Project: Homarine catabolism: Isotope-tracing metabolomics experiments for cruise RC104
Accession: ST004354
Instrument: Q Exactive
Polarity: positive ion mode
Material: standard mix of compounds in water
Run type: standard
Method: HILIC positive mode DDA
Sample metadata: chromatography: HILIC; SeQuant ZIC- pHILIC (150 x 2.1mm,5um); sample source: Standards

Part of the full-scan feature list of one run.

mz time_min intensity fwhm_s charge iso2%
192.175 10.69 9.0e3 10 - -
139.028 10.69 8.3e3 13 - -
139.050 10.69 8.1e3 11 - -
126.022 10.69 6.7e3 8 - -
150.027 10.69 6.6e3 9 - -
418.952 10.74 8.6e3 66 - -
543.941 10.74 8.5e3 17 - -
198.017 10.74 6.5e3 15 - -
523.896 10.76 1.3e4 38 - -
159.030 10.76 7.2e3 15 - -
193.134 10.76 6.5e3 19 - -
307.956 10.78 9.6e3 71 - -
83.038 10.81 8.4e3 16 - -
95.050 10.83 2.3e4 16 - -
282.043 10.83 1.1e4 15 - -
123.065 10.83 1.1e4 68 - -
406.031 10.83 1.0e4 22 - -
225.984 10.83 8.2e3 18 - -
256.165 10.83 6.6e3 41 - -
117.102 10.85 9.4e3 30 - -
96.958 10.85 7.4e3 46 - -
260.061 10.88 3.0e4 24 - -
93.022 10.88 1.2e4 55 - -
278.072 10.88 1.1e4 22 - -
118.123 10.88 7.8e3 14 - -
283.077 10.88 6.5e3 18 - -
245.095 10.90 1.2e4 60 - -
404.978 10.90 1.0e4 15 - -
502.914 10.90 7.8e3 35 - -
457.168 10.92 2.9e4 16 - -
107.061 10.92 1.1e4 57 - -
492.323 10.92 1.0e4 26 - -
239.964 10.92 8.8e3 11 - -
125.047 10.92 8.3e3 11 - -
144.102 10.92 8.1e3 12 - -
259.008 10.95 1.6e4 84 - -
263.018 10.95 8.9e3 12 - -
115.060 10.97 3.0e4 39 - -
300.035 10.97 2.3e4 17 - -
106.053 10.97 1.6e4 134 - -
217.994 10.97 1.3e4 15 - -
138.066 10.97 9.7e3 49 - -
235.006 10.97 9.3e3 19 - -
259.021 10.97 7.9e3 12 - -
364.998 10.99 1.5e4 15 - -
344.025 10.99 9.6e3 9 - -
201.090 10.99 8.5e3 12 - -
358.025 10.99 7.0e3 8 - -
168.025 11.01 1.3e4 101 - -
299.001 11.01 1.2e4 19 - -
302.032 11.01 1.2e4 11 - -
141.139 11.01 8.6e3 45 - -
276.032 11.03 1.5e4 17 - -
229.199 11.03 8.8e3 19 - -
221.026 11.03 8.4e3 19 - -
269.974 11.03 8.3e3 30 - -
503.911 11.03 7.4e3 23 - -
110.027 11.06 1.4e4 15 - -
262.052 11.06 1.2e4 20 - -
394.006 11.06 9.0e3 34 - -
243.016 11.06 8.6e3 35 - -
226.180 11.06 7.5e3 23 - -
226.034 11.06 6.9e3 8 - -
157.032 11.08 1.5e4 15 - -
142.048 11.08 1.1e4 35 - -
256.263 11.08 1.0e4 109 - -
243.207 11.08 7.0e3 25 - -
163.075 11.08 6.9e3 24 - -
142.002 11.10 8.8e3 34 - -
200.045 11.10 7.6e3 11 - -
73.065 11.10 7.2e3 38 - -
115.060 11.13 3.2e4 31 - -
166.082 11.13 8.4e3 12 - -
104.050 11.13 6.5e3 7 - -
146.081 11.15 1.4e4 29 - -
273.126 11.15 1.0e4 28 - -
261.143 11.15 1.0e4 41 - -
302.998 11.15 8.3e3 16 - -
241.129 11.15 6.7e3 12 - -
105.070 11.17 3.3e4 34 - -
126.066 11.17 2.6e4 8 - -
209.052 11.17 1.9e4 116 - -
123.015 11.17 1.0e4 27 - -
133.063 11.17 9.7e3 63 - -
237.001 11.17 9.2e3 37 - -
139.988 11.17 8.5e3 49 - -
649.881 11.17 7.0e3 14 - -
268.977 11.17 7.0e3 8 - -
186.961 11.17 7.0e3 20 - -
352.259 11.17 6.9e3 21 - -
199.180 11.19 1.2e4 36 - -
182.028 11.19 1.1e4 34 - -
436.342 11.19 1.0e4 50 - -
164.611 11.21 1.3e4 43 - -
164.034 11.21 1.2e4 27 - -
311.966 11.21 1.1e4 78 - -
498.950 11.21 9.9e3 16 - -
296.045 11.21 9.8e3 33 - -
272.142 11.21 9.8e3 50 - -
358.201 11.21 8.6e3 38 - -
179.064 11.21 7.0e3 12 - -
60.058 11.23 1.8e4 12 - -
89.080 11.23 1.3e4 67 - -
94.053 11.23 8.0e3 16 - -
392.287 11.23 7.0e3 11 - -
173.128 11.26 6.8e3 23 - -
396.395 11.28 9.9e3 55 - -
360.150 11.28 7.7e3 11 - -
224.088 11.30 1.8e4 23 - -
242.223 11.30 1.4e4 31 - -
184.037 11.30 1.1e4 33 - -
62.982 11.30 6.8e3 8 - -
277.096 11.32 1.2e4 18 - -
292.057 11.32 1.2e4 16 - -
198.017 11.32 8.7e3 9 - -
201.001 11.32 8.3e3 19 - -
98.985 11.32 6.8e3 16 - -
190.050 11.32 6.6e3 8 - -
229.589 11.35 1.4e4 12 - -
97.001 11.35 9.0e3 10 - -
647.883 11.35 8.9e3 38 - -
308.990 11.35 8.0e3 28 - -
457.168 11.37 1.3e4 12 - -
229.129 11.37 1.1e4 12 - -
153.051 11.37 9.6e3 53 - -
239.964 11.37 7.7e3 19 - -
157.097 11.37 7.6e3 17 - -
247.960 11.37 6.8e3 20 - -
201.117 11.39 2.2e4 16 - -
243.091 11.39 1.7e4 18 - -
169.047 11.39 1.2e4 33 - -
357.026 11.39 9.8e3 19 - -
227.034 11.39 6.9e3 8 - -
115.059 11.42 3.4e4 43 - -
102.022 11.42 2.1e4 63 - -
231.092 11.42 1.6e4 16 - -
309.069 11.42 1.1e4 12 - -
208.170 11.42 1.1e4 64 - -
412.947 11.42 1.0e4 14 - -
228.098 11.42 9.2e3 15 - -
174.076 11.42 9.0e3 18 - -
231.095 11.42 8.8e3 14 - -
192.175 11.42 8.0e3 18 - -
117.102 11.42 6.9e3 14 - -
336.326 11.42 6.9e3 17 - -
252.078 11.44 1.8e4 21 - -
142.048 11.44 1.5e4 8 - -
288.149 11.44 1.2e4 14 - -
123.066 11.44 1.2e4 37 - -
275.049 11.44 1.1e4 15 - -
179.162 11.44 1.1e4 38 - -
233.038 11.44 9.3e3 14 - -
217.107 11.44 8.1e3 11 - -
123.016 11.44 7.8e3 6 - -
176.143 11.44 7.8e3 8 - -
60.058 11.46 1.9e4 21 - -
113.071 11.46 1.7e4 22 - -
160.073 11.46 1.5e4 12 - -
173.064 11.46 8.9e3 23 - -
211.056 11.49 2.2e4 19 - -
198.124 11.49 2.0e4 22 - -
385.531 11.49 2.0e4 8 - -
165.030 11.49 1.1e4 11 - -
158.154 11.49 9.6e3 24 - -
246.091 11.49 7.7e3 18 - -
158.081 11.49 6.7e3 15 - -
253.067 11.51 3.0e4 23 - -
245.083 11.51 3.0e4 25 - -
294.093 11.51 2.3e4 17 - -
687.088 11.51 1.5e4 18 - -
370.052 11.51 1.0e4 15 - -
156.150 11.51 9.8e3 74 - -
212.074 11.51 9.7e3 15 - -
164.034 11.51 7.9e3 8 - -
101.053 11.53 1.0e4 6 - -
75.094 11.53 1.0e4 22 - -
557.036 11.53 9.0e3 15 - -
95.049 11.56 2.5e4 7 - -
212.053 11.56 2.1e4 21 - -
333.063 11.56 2.0e4 16 - -
228.111 11.56 1.5e4 26 - -
198.128 11.56 1.2e4 145 - -
248.124 11.56 9.2e3 19 - -
149.117 11.56 8.7e3 16 - -
71.069 11.56 8.5e3 80 - -
349.067 11.56 8.0e3 15 - -
304.248 11.56 7.0e3 8 - -
542.068 11.58 1.4e4 16 - -
215.089 11.58 1.4e4 38 - -
209.070 11.58 1.3e4 66 - -
181.108 11.58 1.3e4 29 - -
96.045 11.58 1.3e4 34 - -
95.086 11.58 8.6e3 71 - -
182.028 11.58 7.7e3 11 - -
236.074 11.63 1.0e4 14 - -
109.076 11.63 7.9e3 11 - -
225.037 11.63 7.9e3 10 - -
181.163 11.63 7.6e3 15 - -
223.104 11.65 1.9e4 25 - -
343.546 11.65 1.4e4 24 - -
